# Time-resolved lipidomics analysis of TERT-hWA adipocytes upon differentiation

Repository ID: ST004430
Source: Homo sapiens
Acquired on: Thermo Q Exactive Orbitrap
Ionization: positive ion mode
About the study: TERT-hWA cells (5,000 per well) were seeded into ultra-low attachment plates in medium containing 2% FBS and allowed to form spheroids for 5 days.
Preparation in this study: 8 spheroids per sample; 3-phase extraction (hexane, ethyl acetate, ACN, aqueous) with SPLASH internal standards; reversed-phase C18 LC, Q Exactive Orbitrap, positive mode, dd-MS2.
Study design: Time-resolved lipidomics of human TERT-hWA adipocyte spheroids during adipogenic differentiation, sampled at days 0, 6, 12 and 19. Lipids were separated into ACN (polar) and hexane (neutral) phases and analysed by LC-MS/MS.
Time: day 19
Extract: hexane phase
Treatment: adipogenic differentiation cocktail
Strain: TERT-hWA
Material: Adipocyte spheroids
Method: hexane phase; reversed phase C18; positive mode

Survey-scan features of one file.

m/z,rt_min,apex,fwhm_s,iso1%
332.9160,15.87,4.3e4,24,-
815.6745,15.92,2.0e5,27,-
810.7191,15.92,2.0e5,32,57
675.5548,15.92,9.0e4,30,-
888.7661,15.96,1.6e5,100,57
893.7226,15.96,1.6e5,65,61
833.6652,15.96,7.7e4,11,-
456.2308,15.96,4.6e4,27,-
563.8221,15.96,4.3e4,24,-
791.6962,16.01,2.2e5,27,-
299.1470,16.01,5.3e4,62,-
304.3002,16.01,4.6e4,19,-
891.7081,16.05,5.7e4,11,-
299.2582,16.05,3.9e4,19,-
857.6633,16.10,2.0e5,22,64
883.6786,16.10,1.7e5,35,67
666.6879,16.10,4.6e4,32,-
400.2337,16.10,4.3e4,35,-
359.2407,16.14,1.6e5,326,-
1105.8633,16.14,1.2e5,21,68
296.2436,16.14,5.1e4,43,-
478.1790,16.14,4.9e4,83,-
529.4623,16.19,1.0e5,16,-
809.6079,16.19,8.1e4,27,-
715.6516,16.19,6.1e4,19,-
393.2881,16.19,5.3e4,59,-
352.2484,16.19,5.1e4,73,-
777.8135,16.19,5.0e4,48,-
710.5785,16.23,9.7e4,16,-
270.9780,16.23,5.2e4,159,-
505.3644,16.23,4.6e4,19,-
794.7237,16.28,2.9e5,19,57
793.6329,16.28,2.5e5,29,58
780.7078,16.28,1.6e5,22,68
437.3629,16.28,1.3e5,19,-
753.6809,16.28,8.0e4,19,-
577.5188,16.28,6.6e4,11,-
849.6803,16.28,6.5e4,19,-
878.7815,16.28,6.3e4,40,-
773.5430,16.28,5.5e4,16,-
285.2984,16.28,5.0e4,73,-
274.2016,16.28,4.8e4,94,-
332.9157,16.28,4.3e4,19,-
356.3889,16.28,4.0e4,21,-
710.6822,16.32,1.3e5,16,-
820.7396,16.32,9.4e4,13,-
792.7036,16.32,7.5e4,30,-
260.1941,16.32,5.1e4,56,-
789.6809,16.37,2.4e5,27,-
647.5593,16.37,1.4e5,16,-
642.6041,16.37,9.6e4,13,-
816.7104,16.37,7.1e4,43,-
514.8760,16.37,4.7e4,81,-
295.2121,16.37,4.7e4,70,-
300.2171,16.37,4.6e4,21,-
322.2228,16.37,4.6e4,62,-
276.1194,16.37,4.4e4,30,-
916.7965,16.41,4.9e4,19,-
817.6857,16.46,1.0e5,13,-
411.3474,16.46,9.2e4,21,-
768.7086,16.46,8.7e4,11,-
849.7551,16.50,5.4e4,13,-
662.5424,16.50,4.1e4,16,-
441.7885,16.54,8.5e4,409,-
383.3317,16.54,5.2e4,13,-
554.4634,16.59,8.4e4,48,-
776.6771,16.59,7.1e4,38,-
384.2080,16.59,6.4e4,374,-
781.6333,16.59,5.7e4,19,-
349.0606,16.59,5.4e4,51,-
462.1475,16.59,5.4e4,48,-
469.3298,16.63,8.3e4,175,-
911.7092,16.63,6.2e4,11,-
271.1156,16.63,5.4e4,161,-
536.8036,16.63,5.3e4,40,-
335.1750,16.63,5.0e4,32,-
394.3018,16.63,4.6e4,27,-
283.1515,16.63,4.4e4,24,-
276.2175,16.63,4.0e4,19,-
752.6779,16.68,2.4e5,13,48
465.3780,16.68,5.1e4,30,-
391.1076,16.68,5.1e4,38,-
267.1208,16.68,5.0e4,35,-
337.2353,16.68,4.7e4,21,-
269.0748,16.68,4.3e4,27,-
920.3132,16.72,1.5e5,13,93
481.2851,16.72,8.8e4,237,-
701.4098,16.72,5.2e4,35,-
268.1757,16.72,4.8e4,32,-
737.5744,16.77,1.9e5,13,52
732.6175,16.77,1.7e5,13,-
393.2983,16.81,2.0e5,110,-
885.6939,16.81,1.9e5,43,-
698.6306,16.81,1.7e5,24,53
703.5857,16.81,1.1e5,19,-
313.1622,16.81,5.5e4,99,-
293.1735,16.81,4.6e4,30,-
285.1313,16.81,3.9e4,13,-
913.7264,16.86,1.3e5,32,65
350.9875,16.86,8.5e4,170,-
755.6174,16.90,1.3e5,38,53
846.6682,16.90,8.4e4,11,-
814.6933,16.95,1.3e5,48,45
849.7548,16.95,1.1e5,11,-
549.4887,16.95,8.8e4,32,-
819.6492,16.95,8.8e4,46,62
699.5978,16.95,8.0e4,14,-
575.5055,16.95,6.3e4,11,-
303.2897,16.95,4.7e4,46,-
376.0604,16.95,4.4e4,38,-
750.6619,16.99,2.0e5,54,50
859.6781,16.99,8.5e4,19,-
422.3269,16.99,8.5e4,374,-
577.5192,16.99,6.1e4,13,-
262.1654,16.99,5.6e4,97,-
538.8005,16.99,5.3e4,40,-
251.1277,16.99,5.2e4,495,-
906.7766,17.04,9.7e4,16,-
499.9053,17.04,5.5e4,476,-
299.2584,17.04,4.4e4,32,-
863.6353,17.08,2.2e5,14,57
860.7713,17.08,1.7e5,14,68
832.7417,17.08,1.4e5,14,56
846.7567,17.08,1.2e5,11,74
519.4415,17.08,1.1e5,14,-
869.7946,17.08,1.0e5,29,-
861.6933,17.08,8.6e4,13,-
393.2886,17.08,7.7e4,37,-
628.5002,17.08,6.4e4,167,-
922.8409,17.08,6.2e4,21,-
356.3890,17.08,5.4e4,38,-
514.8763,17.08,4.9e4,35,-
916.7970,17.13,5.4e4,38,-
871.6796,17.17,2.2e5,13,65
918.8120,17.17,1.4e5,38,50
548.8290,17.17,9.5e4,744,-
764.6195,17.17,7.0e4,13,-
301.1621,17.17,5.4e4,234,-
429.3195,17.17,4.8e4,123,-
848.7702,17.22,2.3e5,27,46
834.7546,17.22,1.3e5,24,76
363.1720,17.22,1.0e5,484,-
263.0819,17.22,4.8e4,110,-
769.5591,17.22,4.7e4,19,-
822.7540,17.26,1.5e5,19,59
764.7497,17.26,1.4e5,21,51
808.7401,17.26,1.1e5,13,-
764.7353,17.26,9.6e4,19,-
1159.9101,17.26,8.4e4,24,-
807.7267,17.26,6.2e4,13,-
388.2546,17.26,6.1e4,172,-
332.3314,17.26,6.1e4,86,-
479.3935,17.26,4.5e4,19,-
470.2462,17.26,4.5e4,27,-
845.6635,17.31,2.3e5,16,54
276.8788,17.31,5.5e4,239,-
827.5904,17.31,5.0e4,16,-
845.7434,17.35,8.8e4,13,-
274.8816,17.35,8.6e4,852,-
921.8308,17.35,7.5e4,59,-
684.8038,17.35,7.4e4,621,-
861.6383,17.35,6.8e4,11,-
284.9936,17.35,5.5e4,161,-
754.6867,17.35,4.9e4,13,-
376.0605,17.35,4.4e4,40,-
837.6391,17.39,2.7e5,35,57
1160.9133,17.39,5.7e4,21,-
268.1757,17.39,5.7e4,43,-
366.2643,17.39,5.4e4,99,-
774.2732,17.39,4.9e4,27,-
342.8691,17.44,1.8e5,834,-
614.8194,17.44,1.3e5,747,-
340.9296,17.44,6.5e4,439,-
299.2583,17.44,4.7e4,21,-
465.3778,17.44,4.5e4,13,-
885.6719,17.48,2.2e5,13,71
256.8508,17.48,7.4e4,226,-
265.1802,17.48,5.5e4,169,-
408.9177,17.48,5.2e4,239,-
563.3708,17.48,4.5e4,35,-
913.6699,17.53,2.0e5,16,63
505.8637,17.53,1.1e5,250,-
315.1782,17.53,8.8e4,426,-
995.3330,17.53,8.1e4,11,-
362.7596,17.53,5.1e4,29,-
368.8834,17.53,4.5e4,29,-
427.8471,17.57,7.1e4,651,-
468.8158,17.57,6.2e4,172,-
260.1941,17.57,5.6e4,46,-
495.8348,17.57,5.4e4,94,-
429.2617,17.57,5.1e4,35,-
412.8537,17.62,1.4e5,796,-
825.6387,17.62,9.9e4,13,-
338.2692,17.62,5.6e4,40,-
329.2302,17.62,5.6e4,46,-
462.1473,17.62,4.7e4,43,-
887.6531,17.66,1.8e5,16,68
874.7533,17.66,7.2e4,11,-
402.8250,17.66,6.4e4,234,-
251.1637,17.66,5.7e4,234,-
478.1790,17.66,4.7e4,35,-
631.8097,17.66,4.5e4,22,-
777.8141,17.66,4.3e4,27,-
410.8568,17.71,2.1e5,799,-
553.4604,17.71,2.1e5,43,39
478.8445,17.71,1.8e5,777,-
490.8701,17.71,1.4e5,651,-
310.9133,17.71,5.2e4,46,-
267.1207,17.71,5.2e4,21,-
455.3143,17.71,5.0e4,19,-
391.1078,17.71,4.9e4,29,-
604.7909,17.71,4.7e4,38,-
285.1313,17.71,4.1e4,19,-
441.2983,17.75,2.0e5,180,26
299.1105,17.75,1.9e5,444,-
799.6229,17.75,1.3e5,16,-
480.8414,17.75,1.2e5,247,-
281.1734,17.75,9.5e4,382,-
750.7942,17.75,9.0e4,632,-
299.1470,17.75,7.1e4,99,-
311.1471,17.75,5.0e4,35,-
337.2352,17.75,4.8e4,16,-
773.6070,17.80,1.1e5,13,-
348.9906,17.80,8.1e4,156,-
311.2563,17.80,6.5e4,236,-
267.1579,17.80,6.2e4,159,-
349.0605,17.80,5.8e4,38,-
615.5811,17.80,5.8e4,32,-
470.8127,17.80,5.3e4,156,-
255.0590,17.84,2.3e5,159,-
573.8508,17.84,9.2e4,532,-
261.1102,17.84,8.0e4,436,-
286.9075,17.84,7.8e4,720,-
835.6812,17.84,6.4e4,14,-
271.1155,17.84,6.0e4,51,-
450.3585,17.84,5.9e4,167,-
269.0747,17.84,4.4e4,21,-
915.6848,17.89,2.2e5,11,62
437.8758,17.89,1.3e5,247,-
558.8577,17.89,1.1e5,309,-
257.1362,17.89,1.0e5,393,-
469.3298,17.89,8.3e4,48,-
384.2080,17.89,7.1e4,51,-
335.1750,17.89,6.0e4,35,-
701.4094,17.89,5.2e4,19,-
271.0332,17.89,5.1e4,21,-
571.4362,17.89,5.1e4,21,-
567.3219,17.93,9.2e4,239,-
922.8426,17.93,8.9e4,24,53
301.9006,17.93,7.2e4,677,-
752.7911,17.93,5.7e4,532,-
927.7987,17.93,5.5e4,14,-
863.6544,17.98,2.2e5,16,56
269.1364,17.98,6.3e4,301,-
352.2484,17.98,5.6e4,48,-
726.6598,18.02,2.3e5,16,37
274.1712,18.02,8.3e4,382,-
939.7651,18.02,7.9e4,19,68
886.7680,18.02,5.0e4,19,-
873.7493,18.07,1.4e5,13,-
949.6253,18.07,1.0e5,11,82
411.1725,18.07,7.9e4,258,-
923.7717,18.07,7.9e4,11,-
896.8220,18.07,7.2e4,19,-
497.4249,18.07,5.8e4,202,-
304.3002,18.07,5.3e4,54,-
429.3193,18.07,4.9e4,19,-
934.8087,18.11,2.6e5,16,70
959.6513,18.11,2.0e5,13,69
1027.6428,18.11,2.0e5,11,63
801.6987,18.11,1.5e5,11,-
908.6520,18.11,1.3e5,11,-
414.3131,18.11,1.2e5,94,-
1095.6300,18.11,1.1e5,11,-
1017.6116,18.11,9.4e4,13,-
830.7229,18.11,8.4e4,41,-
563.3694,18.11,6.0e4,43,-
761.2223,18.11,5.3e4,13,-
356.3884,18.11,4.4e4,24,-
920.8257,18.16,1.3e5,35,-
269.1748,18.16,7.9e4,242,-
380.2799,18.16,6.9e4,334,-
262.1651,18.16,5.8e4,113,-
840.7616,18.20,1.0e5,14,-
583.3779,18.20,8.8e4,105,-
856.7313,18.20,8.6e4,30,-
253.2162,18.20,6.2e4,159,-
736.5434,18.20,5.0e4,32,-
882.6403,18.25,2.3e5,24,51
702.8643,18.25,1.9e5,501,-
797.6007,18.25,1.4e5,13,-
862.7485,18.25,1.4e5,22,53
797.7373,18.25,1.3e5,25,-
1059.5845,18.25,1.0e5,19,-
1187.9399,18.25,8.5e4,24,-
273.1389,18.25,7.5e4,401,-
453.3985,18.25,7.5e4,412,-
355.2887,18.25,6.3e4,22,-
933.6360,18.29,2.7e5,16,59
775.6819,18.29,2.6e5,14,45
908.7896,18.29,2.6e5,22,54
1001.6260,18.29,2.3e5,16,70
1069.6093,18.29,1.3e5,13,58
991.5968,18.29,1.2e5,16,57
921.8310,18.29,1.2e5,22,-
923.6103,18.29,1.1e5,16,69
495.4411,18.29,1.1e5,11,-
931.7580,18.29,8.5e4,22,-
385.7756,18.29,6.4e4,49,-
303.2895,18.29,5.6e4,43,-
422.2900,18.29,5.2e4,38,-
299.2582,18.29,5.1e4,81,-
493.4253,18.34,1.8e5,19,-
469.3936,18.34,7.0e4,309,-
300.2168,18.34,5.9e4,27,-
271.2269,18.34,5.5e4,108,-
836.7693,18.38,2.8e5,19,54
766.7502,18.38,2.5e5,14,-
890.6701,18.38,1.4e5,14,-
260.1859,18.38,1.2e5,248,-
829.6066,18.38,1.0e5,14,-
907.6188,18.38,7.9e4,14,-
314.1962,18.43,9.8e4,399,-
560.4233,18.43,9.6e4,145,-
283.2264,18.43,6.3e4,73,-
702.5353,18.43,4.8e4,19,-
761.6065,18.47,1.7e5,16,51
428.1993,18.47,9.8e4,352,-
925.7260,18.52,2.4e5,14,52
271.1525,18.52,6.5e4,390,-
332.3310,18.52,5.6e4,24,-
304.3000,18.52,5.3e4,24,-
682.8063,18.57,1.0e5,51,-
370.1290,18.57,8.7e4,393,-
313.2355,18.57,7.3e4,215,-
261.1311,18.57,7.1e4,350,-
709.8258,18.57,6.6e4,495,-
853.6691,18.61,2.1e5,13,61
340.9290,18.61,7.6e4,54,-
335.2213,18.61,6.4e4,444,-
478.1786,18.61,5.1e4,35,-
352.2335,18.61,4.8e4,24,-
616.8165,18.65,9.0e4,46,-
378.9005,18.65,7.7e4,43,-
414.1833,18.65,7.6e4,48,-
504.3619,18.65,7.1e4,38,-
450.3582,18.65,6.3e4,32,-
719.8537,18.65,5.7e4,41,-
755.6963,18.65,5.1e4,11,-
356.3889,18.65,4.4e4,22,-
769.6333,18.70,9.3e4,32,-
260.1938,18.70,7.0e4,51,-
301.9004,18.70,6.9e4,51,-
709.5166,18.70,6.9e4,32,-
284.9104,18.75,2.3e5,834,-
286.9073,18.75,8.6e4,51,-
264.9285,18.75,6.5e4,48,-
284.9934,18.75,6.2e4,49,-
313.1620,18.75,5.5e4,40,-
276.8785,18.75,5.2e4,38,-
293.1734,18.75,4.7e4,32,-
634.8769,18.79,2.6e5,514,-
437.3461,18.79,2.0e5,49,-
889.6698,18.79,1.7e5,16,60
281.1736,18.79,9.4e4,132,-
351.2432,18.79,7.8e4,97,-
422.3267,18.79,7.6e4,38,-
380.2797,18.79,7.0e4,48,-
441.7882,18.79,6.7e4,48,-
268.1756,18.79,5.0e4,11,-
332.9993,18.79,4.9e4,19,-
283.1754,18.79,4.7e4,21,-
624.8482,18.83,2.6e5,688,-
576.5357,18.83,2.6e5,40,38
692.8356,18.83,2.0e5,602,-
379.9166,18.83,1.9e5,51,-
583.8799,18.83,1.5e5,248,-
311.9292,18.83,1.4e5,54,-
587.5492,18.83,1.2e5,38,-
505.8635,18.83,1.1e5,49,-
344.8658,18.83,1.0e5,62,-
359.2049,18.83,8.7e4,46,-
481.2849,18.83,8.5e4,27,-
651.8675,18.83,7.3e4,525,-
305.2528,18.83,7.2e4,221,-
772.2754,18.83,6.8e4,51,-
626.2372,18.83,6.4e4,43,-
320.3160,18.83,6.1e4,48,-
495.8346,18.83,5.9e4,16,-
686.4400,18.83,5.9e4,22,-
271.1154,18.83,5.6e4,24,-
310.9130,18.83,5.0e4,27,-
429.2406,18.88,2.9e5,35,30
1072.7405,18.88,2.3e5,13,77
410.8565,18.88,2.1e5,49,-
354.8948,18.88,1.9e5,779,-
422.8821,18.88,1.9e5,51,-
478.8443,18.88,1.8e5,43,-
393.2977,18.88,1.7e5,35,-
441.2981,18.88,1.7e5,38,-
